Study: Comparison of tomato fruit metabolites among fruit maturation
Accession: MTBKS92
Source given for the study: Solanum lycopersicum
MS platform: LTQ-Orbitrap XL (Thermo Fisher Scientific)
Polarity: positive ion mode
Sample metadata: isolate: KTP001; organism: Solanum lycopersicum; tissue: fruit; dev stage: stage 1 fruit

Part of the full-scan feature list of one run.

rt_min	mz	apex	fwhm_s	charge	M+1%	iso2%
98.18	199.269	3.1e4	24	-	-	-
98.20	173.030	1.0e5	70	-	-	-
98.20	247.943	7.9e4	47	-	-	-
98.20	249.939	6.8e4	35	-	-	-
98.20	275.938	4.2e4	25	-	-	-
98.20	120.969	4.0e4	44	-	-	-
98.20	578.202	3.5e4	10	-	-	-
98.20	158.949	3.1e4	8	-	-	-
98.23	199.274	8.4e4	24	-	-	-
98.23	111.968	4.6e4	34	-	-	-
98.23	578.244	3.6e4	17	-	-	-
98.23	578.267	3.3e4	10	-	-	-
98.26	578.138	5.7e4	32	-	-	-
98.26	578.320	3.2e4	23	-	-	-
98.29	199.275	7.1e4	39	-	-	-
98.29	578.330	4.6e4	16	-	-	-
98.29	145.035	3.7e4	54	-	-	-
98.32	578.342	4.5e4	21	-	-	-
98.35	127.039	2.4e5	26	-	-	-
98.35	150.014	1.0e5	54	-	-	-
98.35	235.184	6.9e4	29	-	-	-
98.35	327.083	6.8e4	23	-	-	-
98.35	127.527	3.9e4	12	-	-	-
98.38	195.088	1.1e5	19	-	-	-
98.38	159.006	8.4e4	70	-	-	-
98.38	578.457	3.1e4	17	-	-	-
98.41	110.060	8.0e4	19	-	-	-
98.41	199.029	7.1e4	60	-	-	-
98.41	239.995	6.4e4	55	-	-	-
98.43	578.161	4.0e4	29	-	-	-
98.43	178.009	3.4e4	55	-	-	-
98.46	171.035	6.8e4	60	-	-	-
98.46	235.176	5.7e4	23	-	-	-
98.49	199.277	6.8e4	23	-	-	-
98.49	327.091	6.4e4	12	-	-	-
98.58	130.008	2.4e5	70	-	-	-
98.61	100.112	3.4e4	27	-	-	-
98.61	577.972	3.3e4	14	-	-	-
98.64	122.096	2.4e5	57	-	-	-
98.64	176.013	9.9e4	86	-	-	-
